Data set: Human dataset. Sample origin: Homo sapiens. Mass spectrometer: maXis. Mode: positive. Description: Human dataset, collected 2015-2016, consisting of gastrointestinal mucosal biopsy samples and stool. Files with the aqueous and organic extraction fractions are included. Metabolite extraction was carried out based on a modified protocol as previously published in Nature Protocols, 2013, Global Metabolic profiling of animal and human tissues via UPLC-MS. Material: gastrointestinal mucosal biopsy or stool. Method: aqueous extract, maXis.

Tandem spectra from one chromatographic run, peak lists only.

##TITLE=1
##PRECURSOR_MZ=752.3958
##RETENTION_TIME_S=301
|#|mass/charge|Relative|
|:-:|:-:|:-:|
|1|451.265|27|
|2|350.218|48|
|3|244.093|32|
|4|238.137|13|
|5|237.134|100|
|6|220.107|25|
|7|214.118|16|
|8|209.139|16|
|9|189.123|36|
|10|187.071|23|
|11|186.124|16|
|12|185.127|16|
|13|166.061|32|
|14|159.091|20|
|15|157.133|17|
|16|129.102|22|
|17|110.070|16|
|18|102.055|20|

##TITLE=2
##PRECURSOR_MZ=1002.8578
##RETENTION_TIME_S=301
|#|mass/charge|Relative|
|:-:|:-:|:-:|
|1|1002.856|18|
|2|739.403|20|
|3|738.908|23|
|4|503.244|21|
|5|451.266|54|
|6|428.214|24|
|7|350.217|51|
|8|315.128|40|
|9|260.158|24|
|10|258.108|21|
|11|244.094|30|
|12|238.137|18|
|13|237.134|100|
|14|220.107|32|
|15|201.084|21|
|16|189.122|44|
|17|185.128|27|
|18|157.134|27|

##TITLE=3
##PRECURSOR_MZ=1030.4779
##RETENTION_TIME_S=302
|#|mass/charge|Relative|
|:-:|:-:|:-:|
|1|1030.484|36|
|2|929.451|49|
|3|928.453|51|
|4|830.331|30|
|5|546.267|52|
|6|424.184|59|
|7|415.229|63|
|8|364.158|40|
|9|346.141|34|
|10|320.125|26|
|11|296.148|37|
|12|295.142|99|
|13|277.117|26|
|14|268.151|35|
|15|267.149|100|
|16|244.164|60|
|17|235.107|29|
|18|120.080|78|

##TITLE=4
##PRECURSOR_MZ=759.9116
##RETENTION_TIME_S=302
|#|mass/charge|Relative|
|:-:|:-:|:-:|
|1|688.393|56|
|2|488.281|47|
|3|407.218|29|
|4|389.213|39|
|5|372.189|29|
|6|361.689|33|
|7|350.217|35|
|8|318.176|60|
|9|240.135|38|
|10|237.132|58|
|11|204.134|36|
|12|201.125|29|
|13|201.087|34|
|14|159.092|48|
|15|136.076|28|
|16|129.102|100|
|17|120.080|48|
|18|110.071|37|

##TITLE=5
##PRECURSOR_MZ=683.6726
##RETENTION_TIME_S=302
|#|mass/charge|Relative|
|:-:|:-:|:-:|
|1|438.272|25|
|2|341.214|18|
|3|320.121|22|
|4|316.146|20|
|5|284.122|20|
|6|267.147|24|
|7|244.164|48|
|8|226.118|18|
|9|213.084|30|
|10|201.123|22|
|11|187.107|22|
|12|185.163|23|
|13|175.119|22|
|14|158.091|27|
|15|136.078|22|
|16|129.101|27|
|17|120.081|100|
|18|110.069|21|

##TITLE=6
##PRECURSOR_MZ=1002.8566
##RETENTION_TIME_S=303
|#|mass/charge|Relative|
|:-:|:-:|:-:|
|1|873.786|31|
|2|806.397|32|
|3|738.891|36|
|4|682.367|33|
|5|503.245|37|
|6|451.265|80|
|7|428.214|41|
|8|400.221|36|
|9|350.215|73|
|10|315.125|55|
|11|260.162|50|
|12|244.092|70|
|13|237.133|100|
|14|220.107|62|
|15|189.125|36|
|16|185.126|43|
|17|166.068|40|
|18|157.131|95|

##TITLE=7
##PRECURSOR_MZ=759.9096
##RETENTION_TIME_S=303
|#|mass/charge|Relative|
|:-:|:-:|:-:|
|1|754.401|46|
|2|753.897|78|
|3|688.396|35|
|4|488.284|30|
|5|389.211|36|
|6|362.170|31|
|7|318.178|81|
|8|237.132|32|
|9|226.116|29|
|10|219.149|31|
|11|215.139|32|
|12|204.134|38|
|13|201.123|59|
|14|173.129|31|
|15|171.113|54|
|16|129.101|100|
|17|120.080|100|
|18|110.070|34|

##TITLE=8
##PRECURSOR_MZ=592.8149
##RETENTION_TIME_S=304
|#|mass/charge|Relative|
|:-:|:-:|:-:|
|1|299.171|27|
|2|261.091|22|
|3|260.087|67|
|4|229.117|23|
|5|213.085|26|
|6|201.123|57|
|7|186.087|30|
|8|185.164|91|
|9|175.117|29|
|10|173.129|21|
|11|171.114|23|
|12|145.096|34|
|13|145.060|44|
|14|136.074|54|
|15|129.102|100|
|16|129.065|28|
|17|120.079|20|
|18|110.070|28|

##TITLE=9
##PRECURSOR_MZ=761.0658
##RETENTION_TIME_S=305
|#|mass/charge|Relative|
|:-:|:-:|:-:|
|1|754.903|17|
|2|754.401|33|
|3|753.900|43|
|4|389.211|19|
|5|363.172|17|
|6|362.169|41|
|7|318.180|52|
|8|298.174|17|
|9|247.143|18|
|10|219.148|35|
|11|201.122|52|
|12|175.117|17|
|13|171.111|51|
|14|143.117|36|
|15|136.075|18|
|16|129.101|21|
|17|120.081|100|
|18|110.071|20|

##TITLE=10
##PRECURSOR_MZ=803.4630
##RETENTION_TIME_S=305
|#|mass/charge|Relative|
|:-:|:-:|:-:|
|1|615.345|27|
|2|597.338|27|
|3|487.292|29|
|4|486.292|52|
|5|468.280|27|
|6|397.242|46|
|7|369.248|37|
|8|318.182|54|
|9|314.151|40|
|10|298.175|100|
|11|280.163|51|
|12|270.180|30|
|13|185.092|61|
|14|171.110|43|
|15|167.080|29|
|16|159.088|36|
|17|129.101|50|
|18|120.080|52|

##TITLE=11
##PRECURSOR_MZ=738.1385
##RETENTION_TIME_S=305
|#|mass/charge|Relative|
|:-:|:-:|:-:|
|1|451.262|17|
|2|350.219|43|
|3|251.151|17|
|4|244.093|28|
|5|237.134|100|
|6|214.121|16|
|7|209.138|21|
|8|203.137|31|
|9|186.121|21|
|10|173.090|21|
|11|166.060|31|
|12|159.112|38|
|13|159.090|29|
|14|132.102|22|
|15|129.102|49|
|16|120.079|20|
|17|110.072|28|
|18|102.054|26|

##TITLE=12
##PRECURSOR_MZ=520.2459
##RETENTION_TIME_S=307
|#|mass/charge|Relative|
|:-:|:-:|:-:|
|1|442.285|14|
|2|382.186|16|
|3|364.170|14|
|4|285.133|22|
|5|257.138|18|
|6|238.126|22|
|7|237.123|100|
|8|235.117|46|
|9|227.076|13|
|10|215.100|16|
|11|207.123|21|
|12|201.123|19|
|13|192.099|26|
|14|166.059|16|
|15|136.074|34|
|16|120.080|28|
|17|110.072|29|
|18|101.068|15|

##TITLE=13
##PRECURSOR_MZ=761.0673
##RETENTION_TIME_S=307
|#|mass/charge|Relative|
|:-:|:-:|:-:|
|1|754.406|28|
|2|268.169|38|
|3|242.146|28|
|4|211.139|33|
|5|201.124|74|
|6|199.070|28|
|7|195.080|30|
|8|183.150|29|
|9|181.061|28|
|10|173.129|31|
|11|171.112|33|
|12|171.075|37|
|13|159.115|32|
|14|147.108|30|
|15|136.074|42|
|16|129.102|100|
|17|120.081|78|
|18|110.072|41|

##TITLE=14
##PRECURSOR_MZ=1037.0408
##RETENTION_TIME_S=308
|#|mass/charge|Relative|
|:-:|:-:|:-:|
|1|1034.559|37|
|2|735.885|40|
|3|543.312|100|
|4|504.257|45|
|5|503.246|42|
|6|430.233|88|
|7|428.213|36|
|8|426.260|39|
|9|412.220|41|
|10|359.190|52|
|11|341.184|48|
|12|315.131|85|
|13|313.147|37|
|14|258.147|55|
|15|258.108|48|
|16|189.125|57|
|17|185.131|34|
|18|183.148|33|

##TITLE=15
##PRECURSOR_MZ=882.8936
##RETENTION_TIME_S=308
|#|mass/charge|Relative|
|:-:|:-:|:-:|
|1|855.411|15|
|2|811.308|27|
|3|756.342|27|
|4|696.283|16|
|5|644.261|21|
|6|643.258|80|
|7|573.226|28|
|8|572.221|99|
|9|502.186|23|
|10|501.184|96|
|11|473.189|43|
|12|389.103|20|
|13|388.100|100|
|14|273.072|28|
|15|250.123|15|
|16|231.062|35|
|17|203.066|14|
|18|158.045|20|

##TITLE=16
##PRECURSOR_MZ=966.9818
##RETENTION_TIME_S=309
|#|mass/charge|Relative|
|:-:|:-:|:-:|
|1|765.723|27|
|2|765.372|47|
|3|748.381|29|
|4|729.356|31|
|5|673.322|44|
|6|672.824|97|
|7|638.309|33|
|8|637.803|52|
|9|637.302|81|
|10|580.756|72|
|11|499.229|47|
|12|381.179|31|
|13|221.127|25|
|14|197.128|31|
|15|169.134|45|
|16|159.093|30|
|17|136.075|100|
|18|129.103|27|

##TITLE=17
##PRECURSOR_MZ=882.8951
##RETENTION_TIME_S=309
|#|mass/charge|Relative|
|:-:|:-:|:-:|
|1|811.311|20|
|2|756.340|20|
|3|696.282|13|
|4|644.260|21|
|5|643.258|69|
|6|582.237|12|
|7|573.224|27|
|8|572.221|100|
|9|502.187|19|
|10|501.183|91|
|11|473.188|41|
|12|438.184|15|
|13|389.101|18|
|14|388.099|98|
|15|273.072|32|
|16|250.122|16|
|17|231.061|43|
|18|158.045|22|

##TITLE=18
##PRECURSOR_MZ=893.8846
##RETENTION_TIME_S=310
|#|mass/charge|Relative|
|:-:|:-:|:-:|
|1|893.888|100|
|2|644.261|16|
|3|643.260|29|
|4|573.221|20|
|5|572.220|32|
|6|502.190|30|
|7|501.181|42|
|8|473.192|19|
|9|388.099|77|
|10|360.105|13|
|11|273.072|23|
|12|250.123|25|
|13|231.061|43|
|14|213.085|17|
|15|203.065|19|
|16|158.044|14|
|17|147.114|16|
|18|129.102|30|

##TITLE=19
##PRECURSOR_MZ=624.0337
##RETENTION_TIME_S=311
|#|mass/charge|Relative|
|:-:|:-:|:-:|
|1|622.029|100|
|2|558.016|4|
|3|540.005|12|
|4|477.988|4|
|5|393.969|3|

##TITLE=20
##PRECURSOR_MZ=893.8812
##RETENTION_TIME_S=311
|#|mass/charge|Relative|
|:-:|:-:|:-:|
|1|893.885|100|
|2|643.253|27|
|3|572.217|37|
|4|501.178|35|
|5|473.185|22|
|6|388.096|62|
|7|250.122|25|
|8|231.061|35|
|9|214.155|28|
|10|212.144|21|
|11|211.142|20|
|12|203.110|24|
|13|159.092|21|
|14|158.046|27|
|15|136.078|46|
|16|129.104|28|
|17|120.079|31|
|18|110.070|20|

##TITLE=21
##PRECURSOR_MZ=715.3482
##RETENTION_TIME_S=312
|#|mass/charge|Relative|
|:-:|:-:|:-:|
|1|458.222|33|
|2|417.160|34|
|3|371.187|43|
|4|355.161|34|
|5|284.124|52|
|6|235.106|90|
|7|217.092|36|
|8|215.102|37|
|9|203.065|60|
|10|201.123|68|
|11|187.107|33|
|12|186.124|37|
|13|175.070|34|
|14|173.129|55|
|15|136.073|60|
|16|129.100|40|
|17|120.080|100|
|18|110.072|73|

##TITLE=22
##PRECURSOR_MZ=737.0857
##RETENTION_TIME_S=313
|#|mass/charge|Relative|
|:-:|:-:|:-:|
|1|500.263|28|
|2|470.797|33|
|3|329.142|32|
|4|284.160|35|
|5|279.117|29|
|6|256.165|29|
|7|240.100|29|
|8|227.105|33|
|9|226.116|31|
|10|200.104|44|
|11|199.146|40|
|12|199.107|28|
|13|187.072|28|
|14|145.059|40|
|15|143.116|29|
|16|136.076|100|
|17|129.101|53|
|18|120.079|53|

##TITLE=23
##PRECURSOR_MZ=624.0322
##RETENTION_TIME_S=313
|#|mass/charge|Relative|
|:-:|:-:|:-:|
|1|622.029|100|
|2|558.015|4|
|3|540.006|11|
|4|477.988|5|

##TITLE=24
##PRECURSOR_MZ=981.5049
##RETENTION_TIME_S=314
|#|mass/charge|Relative|
|:-:|:-:|:-:|
|1|981.506|100|
|2|529.269|20|
|3|417.187|22|
|4|416.183|72|
|5|388.189|33|
|6|305.098|19|
|7|304.103|31|
|8|303.101|79|
|9|286.141|15|
|10|215.138|15|
|11|174.057|30|
|12|147.112|46|
|13|143.117|16|
|14|136.075|59|
|15|129.102|34|
|16|110.073|18|
|17|104.051|20|
|18|102.054|17|

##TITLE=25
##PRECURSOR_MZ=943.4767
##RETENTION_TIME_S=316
|#|mass/charge|Relative|
|:-:|:-:|:-:|
|1|943.475|32|
|2|608.300|23|
|3|461.232|28|
|4|373.196|45|
|5|318.171|89|
|6|300.126|26|
|7|279.120|49|
|8|260.112|100|
|9|251.127|32|
|10|243.083|28|
|11|215.143|39|
|12|201.127|36|
|13|187.146|47|
|14|175.121|33|
|15|149.077|28|
|16|129.104|96|
|17|120.081|22|
|18|104.055|26|

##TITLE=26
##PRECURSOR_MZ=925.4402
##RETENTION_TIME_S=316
|#|mass/charge|Relative|
|:-:|:-:|:-:|
|1|815.445|20|
|2|773.367|48|
|3|622.378|22|
|4|544.754|23|
|5|471.224|27|
|6|378.185|16|
|7|316.134|16|
|8|313.119|22|
|9|260.147|19|
|10|244.096|30|
|11|187.087|15|
|12|185.096|14|
|13|159.094|100|
|14|130.068|50|
|15|129.104|23|
|16|120.082|24|
|17|104.054|16|
|18|102.056|26|

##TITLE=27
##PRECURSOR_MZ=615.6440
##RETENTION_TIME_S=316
|#|mass/charge|Relative|
|:-:|:-:|:-:|
|1|576.238|24|
|2|437.222|39|
|3|266.084|29|
|4|244.098|45|
|5|242.202|25|
|6|199.110|32|
|7|195.080|24|
|8|187.146|24|
|9|175.123|27|
|10|173.095|28|
|11|159.094|36|
|12|159.091|27|
|13|139.053|25|
|14|136.078|33|
|15|133.062|36|
|16|129.104|100|
|17|120.083|95|
|18|104.053|25|

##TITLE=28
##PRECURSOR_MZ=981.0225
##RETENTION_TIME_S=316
|#|mass/charge|Relative|
|:-:|:-:|:-:|
|1|981.023|100|
|2|977.322|26|
|3|723.406|30|
|4|417.186|26|
|5|416.190|28|
|6|383.238|23|
|7|329.177|23|
|8|303.104|61|
|9|300.121|24|
|10|246.187|30|
|11|243.135|27|
|12|174.061|31|
|13|171.117|26|
|14|169.101|30|
|15|147.114|22|
|16|136.079|27|
|17|130.090|28|
|18|129.103|56|

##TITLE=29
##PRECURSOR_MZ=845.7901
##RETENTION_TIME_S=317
|#|mass/charge|Relative|
|:-:|:-:|:-:|
|1|732.976|18|
|2|668.927|19|
|3|604.401|20|
|4|383.169|18|
|5|373.201|35|
|6|300.128|21|
|7|260.114|100|
|8|243.141|21|
|9|243.086|19|
|10|215.146|33|
|11|201.128|27|
|12|187.150|48|
|13|175.124|20|
|14|149.078|37|
|15|136.079|20|
|16|129.106|89|
|17|120.084|18|
|18|104.055|21|

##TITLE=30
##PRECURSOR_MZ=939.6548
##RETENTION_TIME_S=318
|#|mass/charge|Relative|
|:-:|:-:|:-:|
|1|733.480|14|
|2|732.977|15|
|3|520.271|18|
|4|401.177|16|
|5|383.168|15|
|6|373.201|41|
|7|344.192|21|
|8|300.127|18|
|9|261.117|16|
|10|260.114|100|
|11|243.141|17|
|12|243.088|19|
|13|215.146|34|
|14|201.129|26|
|15|187.149|46|
|16|175.124|15|
|17|149.078|24|
|18|129.105|62|
